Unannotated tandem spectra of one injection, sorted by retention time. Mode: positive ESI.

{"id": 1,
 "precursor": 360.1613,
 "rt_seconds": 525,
 "MZ": [105.0323, 106.0327, 131.9831, 163.0738, 164.0759, 165.0785, 341.1945, 358.3473],
 "relInt": [241, 33, 20, 1000, 184, 23, 21, 21]}

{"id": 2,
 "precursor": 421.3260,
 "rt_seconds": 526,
 "MZ": [107.0840, 147.1169, 149.0198, 167.0316, 189.1644, 191.1761, 199.1461, 215.1743, 217.1569, 217.1942, 218.1608, 230.1579, 231.1665, 325.2510, 337.0998, 401.2117, 402.2123, 403.3315],
 "relInt": [85, 137, 176, 150, 95, 180, 127, 111, 1000, 154, 176, 88, 98, 101, 196, 144, 134, 114]}

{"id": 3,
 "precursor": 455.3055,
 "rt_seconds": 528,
 "MZ": [97.0608, 107.0788, 113.0583, 125.0569, 141.1096, 142.1224, 143.0690, 144.0703, 157.0040, 175.0141, 176.0154, 193.0232, 295.2909, 315.1722, 371.2233, 406.2388, 438.9498, 442.2968],
 "relInt": [30, 22, 29, 96, 83, 26, 136, 30, 40, 1000, 92, 97, 25, 102, 35, 24, 23, 24]}

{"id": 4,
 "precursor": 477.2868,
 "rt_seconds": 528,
 "MZ": [105.0334, 105.0700, 147.0759, 155.0907, 167.0025, 175.0129, 177.0196, 196.9898, 337.1501, 355.1479, 435.3733, 457.3839, 459.2888, 474.3570, 475.3299, 475.3640],
 "relInt": [292, 278, 292, 306, 333, 236, 278, 528, 1000, 347, 306, 278, 208, 250, 278, 222]}

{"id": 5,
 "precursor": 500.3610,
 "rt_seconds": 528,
 "MZ": [94.0716, 105.0334, 107.0849, 141.1618, 175.0148, 175.1465, 176.0791, 179.1013, 207.1381, 227.1635, 251.0462, 277.9262, 281.2505, 315.1703, 316.1735, 317.1584, 349.2602, 455.3202],
 "relInt": [106, 114, 114, 94, 1000, 90, 102, 220, 110, 86, 86, 114, 98, 361, 125, 98, 90, 118]}

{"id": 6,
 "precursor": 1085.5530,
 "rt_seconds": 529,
 "MZ": [101.0577, 177.0885, 178.0904, 255.1560, 261.1669, 546.2295, 599.2894, 600.2775, 636.4050, 710.4167, 711.4362, 745.3320, 799.3779, 963.5692, 964.5574, 1080.6293, 1081.6641, 1082.6541],
 "relInt": [500, 1000, 482, 482, 482, 537, 629, 704, 592, 722, 500, 555, 555, 815, 629, 778, 518, 685]}

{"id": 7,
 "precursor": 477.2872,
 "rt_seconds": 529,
 "MZ": [104.9783, 107.9652, 127.9668, 173.1158, 175.0112, 177.0198, 196.9955, 265.2406, 277.1452, 316.1783, 337.1498, 337.1866, 338.1533, 363.1619, 417.1830, 449.2986, 462.4192, 474.3636],
 "relInt": [244, 308, 295, 244, 589, 282, 244, 295, 333, 308, 1000, 320, 256, 333, 269, 282, 256, 295]}

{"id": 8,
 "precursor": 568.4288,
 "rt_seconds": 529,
 "MZ": [116.0801, 125.0960, 137.0983, 149.0947, 153.0890, 165.0873, 167.1041, 169.0816, 183.0995, 184.1046, 195.0990, 213.1100, 277.1779, 278.1778, 279.1849, 295.1882, 296.1936, 297.1967],
 "relInt": [59, 119, 67, 64, 130, 88, 145, 95, 221, 74, 152, 163, 268, 90, 71, 1000, 107, 57]}

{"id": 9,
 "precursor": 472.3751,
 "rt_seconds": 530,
 "MZ": [125.0575, 125.0908, 143.0711, 155.1452, 174.0955, 175.0136, 176.0135, 189.1136, 193.0213, 309.6650, 312.3226, 315.1703, 316.1729, 327.8262, 437.3516, 455.3161, 455.3601, 469.3090],
 "relInt": [42, 44, 50, 42, 42, 1000, 122, 82, 52, 44, 48, 429, 78, 44, 65, 57, 76, 50]}

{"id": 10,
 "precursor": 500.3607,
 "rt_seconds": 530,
 "MZ": [175.0138, 176.0167, 193.0240, 243.1295, 254.1398, 261.1101, 315.1697, 316.1713, 317.1750, 455.3242, 456.3255, 457.3340, 465.3923],
 "relInt": [1000, 66, 49, 29, 20, 23, 303, 86, 20, 147, 33, 33, 24]}

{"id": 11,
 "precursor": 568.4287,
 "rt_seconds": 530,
 "MZ": [105.0706, 111.0803, 139.1093, 151.1091, 153.0876, 167.1052, 177.0902, 183.0997, 195.0994, 207.0952, 209.1178, 213.1097, 259.1660, 277.1772, 278.1798, 293.1691, 295.1884, 296.1937],
 "relInt": [89, 66, 50, 102, 52, 110, 50, 150, 249, 52, 49, 58, 59, 428, 106, 50, 1000, 185]}

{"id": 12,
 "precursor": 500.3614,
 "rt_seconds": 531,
 "MZ": [95.0480, 175.0132, 176.0161, 193.0225, 203.1883, 221.1389, 315.1706, 316.1711, 317.1794, 359.2034, 455.3262, 456.3283, 458.3282],
 "relInt": [30, 1000, 93, 27, 21, 21, 328, 61, 23, 24, 150, 62, 21]}

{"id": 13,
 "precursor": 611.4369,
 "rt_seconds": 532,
 "MZ": [107.0831, 109.1003, 121.0992, 173.1525, 185.1329, 214.1552, 243.1776, 272.1994, 277.2143, 285.2175, 295.2253, 387.2749, 423.3593, 424.3622, 425.3663, 608.4166, 608.9434, 609.4337],
 "relInt": [43, 57, 38, 62, 62, 76, 51, 37, 64, 35, 68, 33, 1000, 324, 63, 146, 45, 34]}

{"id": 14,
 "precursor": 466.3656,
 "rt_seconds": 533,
 "MZ": [91.0476, 99.0439, 105.0696, 119.0816, 131.0840, 133.0976, 141.0720, 142.0750, 157.0970, 175.1104, 193.1192, 194.1259, 195.1239, 351.6832, 374.2826, 421.3610, 425.2377, 450.3866],
 "relInt": [73, 150, 339, 90, 146, 233, 86, 113, 196, 243, 1000, 113, 123, 80, 86, 116, 83, 76]}

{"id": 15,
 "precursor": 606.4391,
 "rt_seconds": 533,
 "MZ": [115.1085, 117.0882, 173.1496, 231.1927, 267.1589, 289.2345, 299.2409, 366.1295, 423.3582, 495.2914, 586.4285, 593.4644, 597.9524, 598.4479, 598.9553, 600.4382, 600.4549, 603.4627],
 "relInt": [300, 429, 379, 393, 293, 336, 307, 250, 379, 1000, 243, 207, 857, 679, 350, 293, 357, 207]}

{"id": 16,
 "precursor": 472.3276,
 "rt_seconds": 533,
 "MZ": [77.0208, 125.0553, 141.1609, 157.0014, 175.0136, 176.0176, 193.0026, 193.0239, 215.1079, 309.2768, 315.1704, 316.1740, 455.3266, 456.3390, 457.3297],
 "relInt": [21, 20, 37, 34, 1000, 113, 20, 66, 20, 23, 294, 33, 188, 59, 22]}

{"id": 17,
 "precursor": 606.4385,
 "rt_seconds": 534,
 "MZ": [115.1093, 117.0883, 173.1508, 231.1918, 243.1740, 269.7173, 327.2515, 365.1354, 495.2999, 586.4346, 591.4659, 597.9516, 598.4536, 598.9570, 600.4310, 600.9376, 603.4644, 604.4602],
 "relInt": [653, 636, 1000, 695, 373, 737, 559, 508, 500, 330, 373, 924, 940, 653, 822, 585, 330, 356]}

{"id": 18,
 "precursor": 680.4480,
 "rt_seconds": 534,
 "MZ": [147.1173, 251.0462, 327.0755, 337.1018, 338.1059, 365.1344, 366.1378, 367.1438, 383.1384, 384.1412, 439.2013, 440.2055, 495.2673, 496.2706, 608.3980, 663.4516, 664.4522, 665.4547],
 "relInt": [62, 65, 170, 631, 147, 1000, 174, 58, 424, 137, 301, 52, 178, 77, 53, 822, 274, 129]}

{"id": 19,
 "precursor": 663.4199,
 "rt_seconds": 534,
 "MZ": [121.0985, 225.1603, 251.0423, 307.1104, 327.0767, 328.0717, 356.9262, 363.1810, 383.1388, 384.1375, 424.3445, 439.2049, 440.2089, 607.3873, 607.4660, 608.3951, 660.4293, 661.4615],
 "relInt": [241, 232, 830, 241, 875, 526, 241, 241, 1000, 598, 241, 982, 634, 455, 295, 518, 321, 526]}

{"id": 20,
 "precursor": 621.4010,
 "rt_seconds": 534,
 "MZ": [107.0833, 117.0891, 154.1266, 277.1796, 295.2292, 303.2438, 310.2007, 326.2946, 411.3602, 412.3568, 601.4586, 618.4178, 618.4613, 618.5014, 619.4098, 619.4198, 619.4654, 619.7981],
 "relInt": [418, 437, 418, 637, 491, 473, 473, 491, 618, 455, 491, 909, 764, 437, 582, 764, 1000, 473]}

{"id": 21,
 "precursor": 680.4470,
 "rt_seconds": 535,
 "MZ": [251.0424, 327.0761, 337.1020, 338.1048, 365.1326, 366.1364, 367.1363, 383.1389, 384.1407, 439.2009, 440.2030, 495.2637, 496.2616, 607.3818, 608.3949, 663.4518, 664.4545, 665.4583],
 "relInt": [75, 379, 501, 117, 1000, 251, 124, 580, 130, 425, 191, 245, 90, 101, 68, 850, 498, 147]}

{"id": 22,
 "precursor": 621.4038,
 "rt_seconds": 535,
 "MZ": [125.0598, 133.0841, 160.1149, 173.1560, 180.0827, 227.1905, 258.0405, 293.2254, 328.2517, 340.2054, 372.2239, 385.3798, 421.3683, 617.4838, 618.2923, 618.4722, 619.2932, 619.4123],
 "relInt": [253, 310, 253, 310, 287, 287, 276, 460, 253, 287, 299, 264, 253, 345, 529, 391, 563, 1000]}

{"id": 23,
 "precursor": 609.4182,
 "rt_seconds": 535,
 "MZ": [115.1089, 117.0891, 173.1527, 231.1974, 233.1720, 267.1592, 269.7155, 277.2224, 289.2392, 577.4776, 597.9521, 598.4562, 598.9568, 600.4293, 606.4644, 606.9680, 607.4198, 607.4693],
 "relInt": [351, 124, 298, 189, 126, 157, 169, 114, 111, 154, 333, 341, 172, 374, 1000, 962, 387, 561]}

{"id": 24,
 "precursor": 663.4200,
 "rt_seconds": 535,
 "MZ": [181.0819, 251.0464, 327.0763, 328.0757, 357.3094, 382.2365, 383.1401, 384.1444, 411.3584, 439.1990, 440.2078, 494.3549, 551.3181, 552.3384, 607.3823, 608.3823, 659.4918, 661.4616],
 "relInt": [120, 212, 617, 258, 124, 129, 1000, 437, 217, 267, 299, 124, 253, 134, 700, 456, 134, 290]}

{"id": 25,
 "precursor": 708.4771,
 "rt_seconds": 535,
 "MZ": [105.0307, 177.0898, 327.0770, 328.0783, 365.1336, 366.1373, 367.1375, 383.1386, 439.2004, 440.2108, 495.2646, 496.2679, 607.3881, 663.4516, 664.4528, 692.4843, 705.4959, 706.4898],
 "relInt": [49, 51, 73, 77, 1000, 277, 89, 245, 265, 61, 125, 118, 45, 365, 178, 50, 43, 49]}

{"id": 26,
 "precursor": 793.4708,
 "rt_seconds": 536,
 "MZ": [101.0597, 129.0540, 313.2372, 314.2365, 337.1031, 338.1053, 339.1114, 365.1328, 369.1534, 423.1983, 481.2734, 482.2784, 514.3403, 535.3217, 569.2484, 681.3902, 682.3822, 790.5245],
 "relInt": [102, 64, 104, 61, 1000, 217, 91, 67, 54, 84, 119, 64, 62, 100, 56, 94, 67, 89]}

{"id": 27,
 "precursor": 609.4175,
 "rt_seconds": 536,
 "MZ": [115.1104, 117.0890, 118.0938, 173.1500, 231.1922, 233.1776, 243.1764, 267.1532, 597.9483, 598.4534, 598.9501, 600.4261, 600.9350, 606.4112, 606.4650, 606.9669, 607.4144, 607.4712],
 "relInt": [205, 104, 120, 348, 273, 97, 99, 104, 232, 497, 187, 171, 113, 142, 1000, 664, 93, 717]}

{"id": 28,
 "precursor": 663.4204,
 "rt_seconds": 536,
 "MZ": [119.0822, 149.0209, 231.0970, 251.0432, 327.0743, 328.0757, 329.0808, 365.1407, 383.1397, 384.1457, 439.2031, 440.2035, 495.2610, 551.3253, 607.3891, 608.3903, 661.4579, 661.5161],
 "relInt": [111, 107, 103, 215, 1000, 226, 211, 176, 1000, 368, 441, 310, 310, 226, 747, 268, 287, 111]}

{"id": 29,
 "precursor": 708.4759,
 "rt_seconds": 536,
 "MZ": [251.0472, 327.0744, 365.1336, 366.1360, 367.1379, 383.1392, 384.1414, 439.2018, 440.2031, 441.2057, 495.2643, 607.3878, 608.4062, 643.3557, 663.4489, 664.4486, 665.4579, 666.4730],
 "relInt": [109, 316, 1000, 263, 87, 380, 115, 393, 183, 58, 289, 107, 59, 64, 567, 192, 152, 64]}

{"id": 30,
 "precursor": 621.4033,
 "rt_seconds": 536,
 "MZ": [95.0499, 116.1166, 131.0757, 141.1122, 153.0180, 173.1473, 175.1574, 243.1740, 277.1844, 331.2189, 373.2181, 393.3082, 395.3680, 534.4434, 540.9160, 600.4567, 603.4694, 619.4443],
 "relInt": [553, 605, 579, 632, 526, 553, 658, 553, 553, 632, 553, 632, 579, 632, 658, 684, 579, 1000]}

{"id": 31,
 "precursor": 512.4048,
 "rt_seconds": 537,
 "MZ": [99.0422, 101.0588, 105.0676, 113.0593, 119.0838, 129.0526, 133.0988, 147.1168, 151.1084, 175.1092, 176.1108, 193.1205, 194.1227, 195.1323, 211.1307, 212.1348, 213.1357, 228.1537],
 "relInt": [64, 64, 53, 42, 46, 52, 151, 32, 43, 90, 58, 249, 42, 26, 1000, 234, 55, 29]}

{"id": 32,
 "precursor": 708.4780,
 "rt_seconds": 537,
 "MZ": [327.0753, 328.0802, 365.1342, 366.1360, 367.1372, 383.1384, 384.1410, 439.1981, 440.2030, 441.2093, 495.2648, 496.2688, 607.3937, 608.3900, 663.4504, 664.4539, 665.4578, 705.4833],
 "relInt": [220, 50, 1000, 247, 55, 454, 104, 488, 112, 72, 329, 112, 67, 77, 623, 266, 93, 69]}

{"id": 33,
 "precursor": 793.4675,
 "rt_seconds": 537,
 "MZ": [141.1154, 146.0650, 161.1000, 225.0917, 256.0641, 259.1019, 280.1813, 283.2714, 297.1295, 319.9084, 323.1883, 337.1031, 338.1052, 339.1216, 363.2606, 515.3358, 789.5782, 791.5615],
 "relInt": [68, 77, 80, 68, 71, 71, 95, 148, 68, 77, 71, 1000, 365, 83, 68, 80, 92, 107]}

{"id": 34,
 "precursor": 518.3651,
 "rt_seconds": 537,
 "MZ": [105.0332, 143.0864, 147.1121, 167.1053, 177.0890, 178.0958, 195.1334, 230.1518, 233.1133, 234.1535, 265.1436, 276.1657, 377.1908, 477.3058, 478.3066, 515.3749, 516.2344, 516.3721],
 "relInt": [163, 170, 156, 177, 653, 177, 156, 191, 617, 163, 156, 163, 248, 1000, 418, 248, 177, 177]}

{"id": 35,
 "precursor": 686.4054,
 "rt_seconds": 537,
 "MZ": [95.0834, 115.0713, 132.0814, 245.1435, 280.1547, 291.2269, 330.0872, 348.7699, 364.2068, 373.1911, 384.1478, 409.3866, 518.3914, 665.4708, 666.4669, 668.4589, 677.0274, 683.1686],
 "relInt": [348, 363, 379, 379, 394, 363, 363, 439, 394, 409, 363, 409, 394, 515, 1000, 485, 409, 363]}

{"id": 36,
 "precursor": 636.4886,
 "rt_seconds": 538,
 "MZ": [135.1378, 171.1139, 173.1288, 188.1455, 193.1250, 213.1638, 395.3641, 396.3663, 413.3781, 414.3794, 431.3863, 583.4722, 584.4727, 585.4769, 601.4757, 633.4041, 633.4423, 633.4742],
 "relInt": [88, 118, 101, 111, 84, 101, 1000, 663, 936, 151, 121, 151, 104, 185, 115, 209, 98, 141]}

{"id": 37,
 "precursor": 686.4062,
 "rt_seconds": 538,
 "MZ": [133.0824, 186.1248, 241.1257, 251.0904, 294.1996, 304.9737, 330.2424, 364.2102, 367.1998, 381.2096, 385.1434, 469.3280, 609.4302, 619.4512, 665.4550, 666.4598, 667.4752, 683.4861],
 "relInt": [519, 577, 462, 577, 577, 481, 500, 500, 500, 462, 673, 500, 673, 519, 673, 923, 558, 1000]}

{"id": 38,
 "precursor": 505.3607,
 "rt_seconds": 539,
 "MZ": [95.0460, 107.0849, 111.0736, 175.0070, 177.0222, 185.1333, 186.8986, 199.1670, 207.0970, 223.1450, 337.1208, 363.1770, 367.2575, 450.4033, 465.3609, 479.3651, 503.3978],
 "relInt": [889, 926, 741, 704, 704, 852, 778, 741, 704, 741, 1000, 741, 741, 741, 704, 741, 741]}

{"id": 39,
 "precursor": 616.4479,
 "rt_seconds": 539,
 "MZ": [101.0583, 111.0420, 129.0524, 201.1123, 255.1919, 256.1976, 311.1444, 327.2502, 328.2531, 329.1587, 345.2602, 437.2784, 455.2961, 473.3074, 474.3116, 475.3196, 599.4484, 600.4537],
 "relInt": [220, 499, 372, 334, 833, 248, 158, 1000, 341, 220, 276, 155, 437, 660, 207, 223, 966, 508]}

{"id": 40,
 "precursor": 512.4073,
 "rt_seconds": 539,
 "MZ": [99.0425, 105.0688, 109.0691, 123.1197, 132.0859, 133.0993, 175.0149, 175.1089, 177.0860, 193.1198, 194.1234, 211.1313, 212.1344, 256.9525, 341.2585, 359.2097, 479.4044, 495.3832],
 "relInt": [89, 81, 63, 55, 53, 91, 87, 81, 69, 317, 109, 1000, 230, 55, 59, 53, 61, 55]}

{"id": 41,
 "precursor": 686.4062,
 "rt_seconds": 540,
 "MZ": [98.0642, 137.0955, 167.1078, 206.1375, 209.1488, 251.1881, 297.2014, 307.1564, 308.8399, 342.2840, 365.1310, 371.3574, 384.1413, 517.3870, 524.4247, 621.4471, 665.4609, 666.4606],
 "relInt": [397, 492, 445, 365, 365, 397, 365, 429, 397, 381, 397, 365, 556, 381, 365, 540, 1000, 762]}

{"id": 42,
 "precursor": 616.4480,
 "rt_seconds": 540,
 "MZ": [101.0581, 111.0443, 129.0536, 201.1115, 255.1943, 273.2047, 327.2507, 328.2521, 329.1558, 345.2571, 437.2858, 455.3033, 456.3100, 473.3113, 474.3143, 599.4481, 600.4545, 614.4695],
 "relInt": [267, 260, 298, 346, 384, 206, 1000, 143, 463, 260, 190, 254, 140, 406, 229, 660, 368, 229]}

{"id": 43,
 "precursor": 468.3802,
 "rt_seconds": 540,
 "MZ": [105.0670, 107.0860, 111.0820, 119.0820, 121.0620, 121.1028, 130.0806, 149.1275, 153.0905, 159.1154, 175.0126, 177.1247, 195.1354, 196.1403, 274.2527, 377.3428, 405.3897, 433.3600],
 "relInt": [129, 153, 81, 92, 180, 142, 88, 81, 85, 81, 749, 501, 1000, 146, 88, 78, 88, 115]}

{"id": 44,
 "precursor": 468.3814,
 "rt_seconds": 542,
 "MZ": [108.0850, 117.0374, 139.0379, 153.0902, 169.1288, 175.0131, 175.0938, 177.1260, 193.0235, 193.1222, 195.1358, 221.1359, 239.2400, 282.1314, 315.1680, 329.1902, 362.2266, 449.4207],
 "relInt": [86, 90, 86, 90, 86, 1000, 104, 224, 86, 93, 272, 90, 108, 119, 146, 112, 90, 86]}

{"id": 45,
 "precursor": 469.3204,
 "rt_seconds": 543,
 "MZ": [125.0597, 133.0863, 171.1386, 175.0138, 176.0167, 177.1068, 183.1369, 193.0227, 195.1314, 295.2168, 315.1617, 317.1760, 329.2315, 415.3778, 421.3598, 433.3691, 462.7441, 466.2835],
 "relInt": [67, 77, 84, 1000, 121, 74, 67, 67, 107, 70, 60, 70, 70, 70, 74, 81, 64, 64]}

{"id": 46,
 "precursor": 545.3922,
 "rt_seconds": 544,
 "MZ": [107.0808, 123.9350, 126.0578, 131.0848, 152.0823, 154.0797, 169.1056, 185.1124, 222.1483, 233.9147, 261.1415, 263.1402, 270.2734, 309.2628, 337.0956, 457.3286, 543.3866],
 "relInt": [235, 235, 271, 271, 271, 259, 294, 259, 271, 188, 683, 235, 235, 294, 388, 271, 1000]}

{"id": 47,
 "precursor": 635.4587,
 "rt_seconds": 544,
 "MZ": [117.0869, 173.1511, 184.8900, 233.1779, 291.1613, 298.7424, 337.1039, 365.1322, 365.2374, 626.9739, 627.4725, 629.4996, 629.9464, 630.4455, 631.6241, 632.4857, 633.4269, 633.4619],
 "relInt": [477, 486, 225, 234, 225, 270, 288, 288, 243, 1000, 649, 234, 324, 243, 261, 414, 234, 396]}

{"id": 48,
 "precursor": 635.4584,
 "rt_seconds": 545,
 "MZ": [115.1090, 117.0938, 141.1111, 173.1527, 175.1278, 177.1440, 214.1556, 231.1917, 289.2410, 365.1383, 371.2427, 626.9767, 627.4753, 627.9752, 628.4760, 629.4489, 629.9627, 633.4608],
 "relInt": [419, 279, 309, 1000, 324, 228, 221, 382, 272, 228, 316, 978, 728, 309, 213, 551, 272, 412]}

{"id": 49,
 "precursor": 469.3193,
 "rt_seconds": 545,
 "MZ": [98.9800, 107.9653, 108.0728, 133.1002, 141.1288, 175.0139, 176.0175, 193.0216, 194.1183, 211.1318, 217.0369, 309.3225, 313.0154, 315.1672, 329.1880, 341.2919, 425.2790, 436.3879],
 "relInt": [83, 69, 66, 83, 73, 1000, 114, 128, 83, 80, 73, 73, 80, 142, 69, 80, 69, 83]}

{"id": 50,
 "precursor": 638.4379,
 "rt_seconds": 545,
 "MZ": [115.1102, 117.0889, 173.1533, 233.1719, 269.7142, 291.2051, 313.1984, 463.3551, 625.4769, 626.9702, 627.4780, 627.9785, 628.4802, 629.4561, 629.9551, 635.4855, 635.9913, 636.4858],
 "relInt": [116, 125, 156, 127, 99, 70, 76, 72, 80, 300, 235, 93, 161, 142, 127, 841, 1000, 438]}

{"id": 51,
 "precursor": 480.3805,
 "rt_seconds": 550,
 "MZ": [107.0829, 109.0982, 111.0411, 112.0817, 119.0506, 119.0832, 131.0434, 133.0982, 141.1117, 143.0867, 161.0914, 175.0176, 179.1039, 180.1074, 181.1140, 225.1633, 465.3675, 477.3016],
 "relInt": [82, 120, 403, 79, 94, 110, 85, 123, 296, 88, 129, 79, 1000, 132, 88, 88, 94, 94]}

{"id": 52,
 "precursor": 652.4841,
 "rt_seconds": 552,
 "MZ": [93.0717, 141.1099, 165.0908, 227.2018, 313.1906, 317.2578, 337.1026, 338.1045, 339.1107, 361.2357, 362.2433, 365.1339, 371.2381, 372.2318, 379.2447, 380.2573, 633.5065, 649.4862],
 "relInt": [36, 44, 52, 53, 41, 36, 1000, 194, 66, 181, 77, 46, 44, 36, 110, 46, 43, 43]}

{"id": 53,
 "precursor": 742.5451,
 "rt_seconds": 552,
 "MZ": [105.0701, 107.0830, 250.2490, 262.2500, 263.2563, 280.2615, 337.2819, 485.2805, 532.5084, 544.5026, 545.5116, 547.5256, 562.5163, 563.5173, 580.5233, 724.5710, 725.5730, 740.5539],
 "relInt": [85, 82, 174, 718, 139, 234, 85, 89, 108, 256, 89, 85, 620, 335, 104, 1000, 326, 95]}

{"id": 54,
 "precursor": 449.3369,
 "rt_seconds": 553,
 "MZ": [107.9654, 123.0448, 184.8848, 188.1458, 192.9374, 193.1474, 214.9712, 217.0722, 223.0770, 243.9376, 244.2201, 251.0476, 301.2704, 310.2867, 365.1348, 402.3775, 405.3516, 433.1998],
 "relInt": [244, 222, 278, 244, 222, 233, 233, 278, 278, 256, 222, 278, 233, 267, 1000, 467, 244, 433]}

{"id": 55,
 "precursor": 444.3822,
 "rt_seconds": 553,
 "MZ": [93.0717, 138.0891, 146.1252, 163.1314, 177.0912, 237.0742, 257.1536, 269.8653, 287.2340, 309.2760, 310.2797, 311.2721, 341.0313, 427.3728, 428.3782, 430.3908, 441.3168, 442.1802],
 "relInt": [51, 58, 48, 43, 55, 53, 48, 53, 48, 1000, 542, 48, 55, 113, 51, 53, 51, 55]}

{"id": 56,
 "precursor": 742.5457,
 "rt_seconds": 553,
 "MZ": [91.0572, 105.0661, 135.1125, 262.2503, 263.2526, 280.2621, 337.1020, 487.3030, 544.5048, 545.5121, 562.5168, 563.5209, 564.5426, 580.5352, 724.5676, 725.5770, 726.5728, 727.5651],
 "relInt": [69, 90, 95, 602, 194, 218, 85, 83, 242, 66, 611, 315, 116, 137, 1000, 441, 97, 66]}

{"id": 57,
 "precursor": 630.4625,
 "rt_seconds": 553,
 "MZ": [101.0669, 107.0871, 111.0429, 129.0533, 215.1268, 216.1235, 255.1918, 341.2679, 342.2700, 343.2675, 355.2270, 469.3113, 487.3257, 488.3464, 613.4628, 614.4664, 616.4719, 628.4651],
 "relInt": [99, 92, 126, 160, 167, 143, 317, 1000, 171, 113, 96, 191, 222, 130, 348, 181, 106, 147]}

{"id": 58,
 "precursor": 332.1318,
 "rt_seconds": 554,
 "MZ": [105.0326, 106.0366, 148.9118, 149.0577, 150.0596, 197.9711, 209.1174, 246.0224, 259.1309, 307.2072, 330.2032],
 "relInt": [452, 60, 60, 1000, 114, 63, 60, 60, 60, 55, 63]}

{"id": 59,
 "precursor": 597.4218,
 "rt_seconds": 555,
 "MZ": [126.0959, 152.1218, 155.1108, 159.1154, 160.0849, 163.0746, 163.1482, 189.1071, 202.1640, 218.1574, 257.1920, 290.2273, 293.1738, 317.2050, 411.3579, 412.3651, 423.3627, 594.4731],
 "relInt": [72, 81, 78, 72, 75, 78, 78, 75, 85, 78, 81, 107, 117, 81, 1000, 492, 78, 153]}

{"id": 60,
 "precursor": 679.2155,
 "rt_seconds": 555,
 "MZ": [109.0610, 141.0888, 229.1339, 267.1526, 283.2619, 298.7361, 307.2701, 337.1021, 338.1048, 339.1027, 361.2385, 365.1341, 365.7930, 366.1368, 367.1411, 676.4821, 676.6298, 677.4738],
 "relInt": [33, 33, 30, 29, 26, 21, 22, 550, 72, 22, 50, 1000, 22, 238, 58, 40, 24, 46]}

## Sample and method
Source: Homo sapiens
Mass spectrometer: maXis
Preparation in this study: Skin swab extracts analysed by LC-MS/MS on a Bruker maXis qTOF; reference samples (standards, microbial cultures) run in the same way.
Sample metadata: material: skin swab
Dataset: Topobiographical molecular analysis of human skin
